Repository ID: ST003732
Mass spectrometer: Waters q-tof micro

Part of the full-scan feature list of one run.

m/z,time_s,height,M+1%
1012.909,542,1.6e3,-
877.720,542,3.7e3,69
1009.855,542,7.6e3,69
1119.006,542,6.8e3,90
1040.956,542,6.0e3,-
1029.952,542,4.5e3,65
1123.955,542,2.6e3,-
1071.928,542,1.9e3,-
1171.031,542,1.4e3,-
887.763,543,6.7e3,67
1066.974,543,5.1e3,80
1139.933,543,1.8e3,66
1113.917,543,1.8e3,67
910.829,543,1.6e3,47
991.937,543,3.6e3,-
885.815,543,1.9e3,33
903.735,543,6.1e3,63
969.874,544,2.6e3,-
1020.892,544,2.0e3,-
983.840,544,7.6e3,72
967.867,545,9.9e3,71
1004.934,545,2.4e3,46
1003.936,545,3.8e3,55
1061.887,546,1.3e3,65
941.853,546,4.6e3,71
957.825,546,4.2e3,62
941.847,546,4.3e3,77
1028.949,547,1.4e3,-
326.378,547,1.6e3,26
1007.898,547,1.5e3,-
1002.941,548,2.7e3,95
301.140,548,1.6e3,-
722.511,548,1.9e3,-
1067.981,548,1.7e3,-
181.038,548,1.3e3,-
981.886,550,1.5e3,-
921.911,550,2.0e3,-
997.864,550,1.3e3,-
1063.883,550,1.4e3,-
976.926,550,4.4e3,86
1148.049,550,2.5e3,-
925.858,550,1.8e3,-
920.899,551,2.2e3,73
1123.042,551,2.0e3,-
1168.970,551,1.4e3,-
1141.952,551,1.9e3,74
338.341,551,3.4e3,30
978.934,551,3.2e3,53
895.890,551,1.5e3,-
1047.930,552,4.6e3,57
1063.900,552,3.0e3,68
1173.053,552,2.2e3,-
1167.969,552,1.6e3,-
1121.022,552,7.2e3,81
1147.037,552,4.6e3,84
1125.966,552,2.2e3,71
1089.917,552,1.9e3,76
1043.974,552,8.7e3,-
1042.974,552,1.1e4,85
1068.990,552,7.1e3,-
1071.000,552,2.6e3,-
1073.943,552,2.3e3,-
1037.888,553,4.8e3,73
1174.055,553,1.9e3,-
1095.006,553,6.9e3,79
1022.918,553,5.7e3,36
1074.962,553,2.8e3,34
1146.036,553,1.5e3,-
1069.993,553,5.1e3,-
1123.027,553,2.7e3,-
1074.937,553,1.8e3,-
1099.961,553,2.2e3,83
1058.986,553,1.8e3,-
1149.035,553,1.7e3,-
1021.915,553,7.0e3,-
867.797,553,2.7e3,63
891.799,553,2.7e3,-
832.789,554,1.5e3,74
858.808,554,1.1e4,77
905.752,554,8.6e3,70
1148.037,554,2.7e3,-
863.756,554,2.5e3,-
1019.971,554,2.5e3,-
925.847,554,1.6e3,-
1145.014,554,1.4e3,-
780.759,554,5.4e3,55
936.858,554,3.7e3,91
893.813,554,3.3e3,51
664.455,554,2.7e3,21
1057.987,554,2.4e3,-
1119.001,554,1.8e3,73
785.708,554,1.6e3,52
879.739,554,1.4e3,-
801.684,554,1.4e3,57
931.768,555,7.6e3,67
1119.021,555,1.4e3,-
915.794,555,9.3e3,69
938.845,555,1.5e3,-
995.898,555,8.3e3,76
1031.974,555,3.2e3,71
